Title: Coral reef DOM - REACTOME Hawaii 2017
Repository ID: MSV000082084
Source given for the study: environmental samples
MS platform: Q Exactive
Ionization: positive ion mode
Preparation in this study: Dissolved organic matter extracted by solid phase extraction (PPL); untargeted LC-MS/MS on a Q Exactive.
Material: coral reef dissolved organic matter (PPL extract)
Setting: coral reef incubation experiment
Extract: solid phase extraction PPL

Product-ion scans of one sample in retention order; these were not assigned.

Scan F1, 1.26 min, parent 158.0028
78.9972 / 9.99
97.0076 / 41.02
106.9919 / 46.12
125.0025 / 100.00

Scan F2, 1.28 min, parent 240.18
102.0915 / 3.75
121.0649 / 3.12
122.0679 / 4.15
149.0598 / 7.37
150.0631 / 13.90
151.0752 / 4.12
194.1176 / 21.41
195.1210 / 100.00
208.1331 / 9.29

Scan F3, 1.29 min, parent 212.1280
121.0648 / 15.14
149.0598 / 50.29
167.0705 / 10.68
194.1177 / 100.00
212.1284 / 6.00

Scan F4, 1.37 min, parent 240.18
121.0646 / 3.46
122.0682 / 4.97
149.0597 / 8.17
150.0631 / 14.76
151.0751 / 4.12
194.1176 / 21.40
195.1210 / 100.00
208.1332 / 7.90

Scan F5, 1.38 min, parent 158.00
78.9972 / 10.32
97.0076 / 42.43
98.0600 / 3.49
106.9919 / 49.46
125.0025 / 100.00

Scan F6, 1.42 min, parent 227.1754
83.0856 / 4.88
100.1120 / 100.00
209.1651 / 37.04
227.1753 / 45.07

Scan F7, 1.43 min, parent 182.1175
91.0541 / 5.03
119.0491 / 48.49
137.0597 / 16.77
164.1070 / 100.00
182.1175 / 3.77

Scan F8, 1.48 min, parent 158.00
78.9972 / 10.25
97.0076 / 43.41
106.9919 / 50.93
125.0025 / 100.00

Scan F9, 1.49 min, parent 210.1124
119.0490 / 9.43
147.0439 / 6.96
165.0546 / 54.79
192.1017 / 100.00
210.1123 / 11.71

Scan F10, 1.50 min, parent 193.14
107.9599 / 7.76
117.0910 / 41.30
119.0495 / 30.83
120.0524 / 75.62
132.9245 / 18.76
147.0436 / 6.98
148.0477 / 30.99
148.9559 / 31.45
150.0632 / 15.85
165.0545 / 22.46
166.0582 / 100.00
166.9665 / 17.55
169.9735 / 5.86
170.1072 / 7.09

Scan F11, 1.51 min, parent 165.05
91.0542 / 12.65
92.0575 / 17.60
109.0649 / 3.67
118.9634 / 5.17
119.0492 / 32.42
120.0525 / 100.00
120.0811 / 4.38
122.0682 / 4.66
137.0596 / 9.14
138.0633 / 22.79
141.9784 / 18.98

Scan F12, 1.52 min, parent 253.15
105.0699 / 3.24
133.0647 / 7.43
151.0754 / 18.76
163.0754 / 4.90
181.0494 / 3.89
192.1018 / 5.42
208.0999 / 11.01
208.1332 / 100.00
221.1651 / 3.09

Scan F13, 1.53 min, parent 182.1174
91.0541 / 5.28
119.0490 / 48.80
137.0595 / 16.61
164.1068 / 100.00
182.1173 / 3.53

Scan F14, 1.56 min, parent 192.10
91.0542 / 4.89
93.0697 / 2.84
119.0491 / 68.41
119.9934 / 3.73
123.9643 / 2.83
147.0440 / 22.28
149.0597 / 13.89
165.0546 / 65.62
192.1018 / 100.00

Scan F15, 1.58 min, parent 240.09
121.0647 / 4.17
122.0680 / 4.02
149.0598 / 7.76
150.0630 / 14.45
151.0753 / 5.05
194.1175 / 19.47
195.0288 / 60.35
195.1209 / 93.85
208.1332 / 10.65
222.0761 / 100.00
240.0865 / 23.28

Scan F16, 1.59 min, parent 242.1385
121.0649 / 41.75
149.0597 / 82.52
165.0545 / 3.47
167.0702 / 55.42
179.0703 / 43.99
192.1019 / 45.21
196.9601 / 3.13
210.1121 / 18.46
214.9698 / 5.96
224.0824 / 7.43
224.1280 / 100.00
242.1375 / 43.77

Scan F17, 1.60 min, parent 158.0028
78.9971 / 10.43
97.0076 / 41.85
106.9919 / 47.73
125.0025 / 100.00

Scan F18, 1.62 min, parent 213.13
88.0757 / 3.33
121.0649 / 5.30
122.0681 / 12.11
149.0596 / 11.48
150.0631 / 40.14
168.0739 / 8.76
195.1210 / 100.00
213.1311 / 4.91

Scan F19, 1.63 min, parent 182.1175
91.0541 / 4.90
119.0491 / 46.14
137.0597 / 17.90
151.0390 / 20.07
164.0707 / 6.10
164.1071 / 100.00
182.1173 / 4.29

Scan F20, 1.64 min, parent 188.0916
84.0445 / 10.89
86.0601 / 16.64
96.0443 / 13.23
98.0600 / 4.36
106.0863 / 10.42
110.0601 / 4.02
111.0440 / 13.59
114.0549 / 32.10
126.0548 / 9.20
128.0706 / 100.00
146.0811 / 68.60
156.0656 / 31.42
170.0812 / 10.06
188.0918 / 9.50

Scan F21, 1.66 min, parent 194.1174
107.0491 / 4.35
121.0647 / 37.87
135.0439 / 29.17
149.0597 / 53.03
151.0754 / 3.36
163.0389 / 3.18
167.0703 / 9.72
194.1175 / 100.00

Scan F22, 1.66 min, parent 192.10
91.0542 / 4.51
119.0491 / 75.24
119.9936 / 2.53
147.0440 / 24.33
149.0599 / 12.73
165.0547 / 66.06
192.1017 / 100.00

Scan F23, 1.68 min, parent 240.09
121.0648 / 4.73
122.0683 / 3.97
149.0598 / 11.68
150.0630 / 13.71
151.0755 / 5.17
194.1175 / 27.98
195.0288 / 47.12
195.1210 / 100.00
208.1335 / 11.93
222.0762 / 80.37
222.1121 / 4.51
240.0864 / 19.93

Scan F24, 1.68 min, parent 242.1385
93.0698 / 3.87
121.0648 / 41.72
149.0598 / 79.74
165.0546 / 7.41
167.0703 / 58.89
179.0704 / 40.94
192.1019 / 60.11
196.9592 / 6.59
197.0806 / 8.75
210.1128 / 15.78
214.9704 / 3.32
224.1280 / 100.00
242.1376 / 41.89

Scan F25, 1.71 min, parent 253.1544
105.0698 / 3.76
133.0648 / 7.48
147.0440 / 40.43
147.1604 / 3.46
151.0754 / 18.97
163.0752 / 3.95
180.1021 / 3.31
190.0862 / 16.04
192.1018 / 10.31
208.0985 / 16.06
208.1332 / 95.12
221.1646 / 3.41
235.1441 / 100.00
253.1550 / 8.36

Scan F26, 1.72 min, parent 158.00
78.9972 / 10.73
97.0076 / 41.75
98.0601 / 5.87
106.9919 / 49.54
125.0025 / 100.00

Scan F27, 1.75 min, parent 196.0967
133.0282 / 12.15
151.0388 / 64.75
178.0860 / 100.00
196.0966 / 17.93

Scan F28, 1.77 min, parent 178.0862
105.0335 / 4.93
133.0284 / 12.71
151.0390 / 100.00
178.0863 / 15.38

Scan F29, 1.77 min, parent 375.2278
164.1067 / 3.11
221.0963 / 5.44
267.1012 / 87.30
294.1493 / 3.96
312.1587 / 100.00
330.1697 / 54.20
357.2177 / 4.92

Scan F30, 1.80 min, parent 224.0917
179.0339 / 100.00
188.1070 / 6.04
206.0812 / 47.22
206.1156 / 5.71
224.0919 / 41.97

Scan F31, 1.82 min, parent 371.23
104.9827 / 14.03
117.0911 / 4.63
221.0960 / 9.38
223.1118 / 4.70
251.1067 / 11.43
253.1220 / 6.23
281.1167 / 69.04
294.1488 / 10.58
296.1633 / 11.99
326.1747 / 100.00

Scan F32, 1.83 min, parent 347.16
105.0697 / 3.53
133.0647 / 8.62
151.0753 / 18.41
165.0369 / 10.33
176.1069 / 8.37
227.0287 / 3.06
244.0550 / 3.87
266.1208 / 17.02
302.0970 / 100.00
347.1633 / 3.48

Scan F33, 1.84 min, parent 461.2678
177.1149 / 100.00
178.1226 / 38.89
208.1332 / 13.98
209.1366 / 10.38
221.1649 / 54.39
371.1536 / 4.09
416.2109 / 14.99

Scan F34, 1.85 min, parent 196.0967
133.0283 / 9.84
151.0389 / 62.45
151.0752 / 30.08
178.0862 / 100.00
196.0966 / 18.32

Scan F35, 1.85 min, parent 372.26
119.0492 / 7.42
164.1070 / 100.00
178.1226 / 12.95
209.1648 / 9.20
221.1649 / 24.99
237.0912 / 8.65
282.1196 / 7.67
282.1478 / 31.13
296.1303 / 3.58
327.1762 / 10.91
327.2073 / 10.91

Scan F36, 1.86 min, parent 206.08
133.0283 / 5.65
161.0232 / 3.03
179.0339 / 100.00
206.0813 / 18.31

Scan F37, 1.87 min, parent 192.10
91.0541 / 4.67
105.0697 / 2.50
119.0491 / 64.70
119.9936 / 2.04
123.9647 / 2.14
133.0648 / 7.64
147.0440 / 21.61
149.0598 / 11.11
165.0547 / 58.40
170.1069 / 5.42
192.1017 / 100.00

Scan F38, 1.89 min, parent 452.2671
251.1065 / 5.70
253.1220 / 14.72
281.1171 / 9.72
294.1480 / 7.34
296.1643 / 14.88
326.1746 / 100.00
328.1904 / 11.01
339.2060 / 8.95
362.0580 / 4.94
371.2330 / 93.07
416.2915 / 4.02

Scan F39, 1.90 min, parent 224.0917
179.0338 / 100.00
206.0812 / 37.72
224.0918 / 42.31

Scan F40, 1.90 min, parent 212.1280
89.0597 / 5.75
109.0648 / 5.17
121.0648 / 6.27
133.0860 / 3.16
137.0597 / 31.91
149.0598 / 18.73
167.0339 / 6.10
167.0703 / 100.00
180.1018 / 4.86
194.1177 / 36.25
195.1227 / 4.17
212.1282 / 26.37

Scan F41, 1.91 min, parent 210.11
119.0491 / 9.27
147.0440 / 7.88
165.0547 / 56.40
192.1019 / 100.00
210.1129 / 12.37

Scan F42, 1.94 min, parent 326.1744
117.0910 / 14.36
178.0773 / 10.83
180.1022 / 14.15
193.1014 / 11.54
194.0671 / 11.31
221.0962 / 25.17
223.1114 / 4.34
233.0964 / 4.88
249.0895 / 4.51
251.1062 / 16.08
281.1166 / 100.00
308.0750 / 3.55

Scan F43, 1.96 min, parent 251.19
115.0752 / 3.70
117.0910 / 100.00
135.0801 / 3.56
163.0388 / 34.32
163.0754 / 30.47
164.1077 / 7.22
175.1323 / 11.53
192.0653 / 4.47
192.1017 / 11.41
206.0812 / 84.62
206.1168 / 22.30
206.1543 / 9.50
233.0915 / 8.24
233.1288 / 15.43

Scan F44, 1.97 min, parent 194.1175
91.0541 / 1.58
105.0700 / 1.95
107.0490 / 3.16
121.0648 / 24.94
121.0883 / 1.47
133.0646 / 2.79
135.0440 / 18.92
149.0597 / 35.42
151.0753 / 5.24
163.0390 / 5.46
167.0703 / 6.44
176.1071 / 1.74
194.1176 / 100.00

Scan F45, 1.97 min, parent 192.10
91.0543 / 5.85
93.0698 / 3.19
119.0492 / 68.80
123.9645 / 2.73
133.0647 / 3.65
147.0440 / 19.12
149.0598 / 13.61
165.0547 / 61.23
170.1071 / 13.68
192.1017 / 100.00

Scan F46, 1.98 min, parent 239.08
121.0648 / 5.79
149.0597 / 17.61
176.0164 / 13.43
194.1176 / 100.00
221.0743 / 6.59

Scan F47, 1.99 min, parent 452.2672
251.1068 / 7.95
253.1220 / 18.26
281.1167 / 5.06
294.1483 / 7.88
296.1638 / 14.99
326.1747 / 97.46
328.1907 / 14.69
339.2072 / 11.25
362.0576 / 17.14
371.2330 / 100.00
407.1153 / 5.80
416.2899 / 5.02

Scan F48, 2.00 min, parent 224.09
179.0339 / 100.00
206.0812 / 16.58
224.0919 / 41.24

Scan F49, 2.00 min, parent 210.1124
119.0491 / 8.89
147.0440 / 8.22
165.0547 / 74.85
192.1019 / 100.00
210.1126 / 15.34

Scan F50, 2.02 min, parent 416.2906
164.1071 / 4.87
208.1332 / 6.15
221.0962 / 3.78
223.1115 / 4.10
249.0909 / 3.15
251.1064 / 8.70
253.1221 / 15.54
281.1167 / 19.63
294.1482 / 5.51
296.1639 / 10.60
326.1748 / 100.00
328.1904 / 8.69
339.2068 / 5.30
371.2330 / 36.08

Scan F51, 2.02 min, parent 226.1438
121.0647 / 16.39
149.0597 / 43.87
167.0702 / 5.90
194.1175 / 100.00

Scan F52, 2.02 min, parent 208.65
151.0754 / 6.94
163.0390 / 20.58
164.0423 / 3.82
170.1070 / 100.00
186.1201 / 6.83

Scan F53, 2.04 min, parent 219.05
112.9909 / 15.38
115.0067 / 9.75
131.0016 / 19.84
133.0172 / 45.07
149.0121 / 7.66
151.0279 / 24.18
171.0327 / 5.66
172.9422 / 11.08
173.0480 / 4.81
189.0434 / 48.39
190.9534 / 7.41
191.0591 / 100.00
207.0540 / 9.95
209.0696 / 23.34

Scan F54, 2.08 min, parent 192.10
91.0542 / 6.76
105.0334 / 3.16
119.0491 / 69.68
123.9643 / 3.04
128.1071 / 2.99
133.0648 / 2.68
147.0439 / 19.14
149.0600 / 11.50
165.0547 / 55.71
168.9774 / 2.20
170.1068 / 27.10
192.1018 / 100.00

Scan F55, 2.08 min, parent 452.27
223.1118 / 3.12
251.1066 / 6.63
253.1220 / 18.21
294.1482 / 7.48
296.1639 / 14.66
326.1747 / 89.26
328.1904 / 15.87
339.2070 / 8.59
362.0576 / 17.37
371.2329 / 100.00
407.1144 / 6.38
416.2907 / 5.00

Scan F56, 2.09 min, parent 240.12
121.0648 / 16.22
149.0598 / 4.17
150.0632 / 3.81
151.0754 / 3.31
177.0547 / 29.00
194.1176 / 7.29
195.0652 / 15.56
195.1210 / 27.56
208.1334 / 4.04
222.1126 / 100.00
240.1216 / 4.43

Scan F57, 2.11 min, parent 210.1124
119.0491 / 8.88
147.0440 / 9.25
165.0547 / 100.00
179.0338 / 4.68
192.1019 / 87.01
210.1126 / 21.70

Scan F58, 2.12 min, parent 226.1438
121.0647 / 15.42
149.0597 / 41.55
167.0702 / 5.76
194.1175 / 100.00

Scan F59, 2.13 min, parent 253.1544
105.0698 / 4.20
121.0648 / 12.74
133.0646 / 9.79
149.0597 / 46.26
151.0753 / 20.94
163.0752 / 5.47
167.0702 / 5.10
180.1019 / 77.05
194.1176 / 46.31
208.0971 / 73.14
208.1331 / 100.00
221.1651 / 4.33
235.1439 / 14.33
253.1546 / 30.20

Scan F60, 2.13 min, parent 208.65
105.0699 / 3.05
151.0754 / 8.52
163.0390 / 18.02
164.0424 / 3.20
170.1070 / 100.00
186.1203 / 3.17
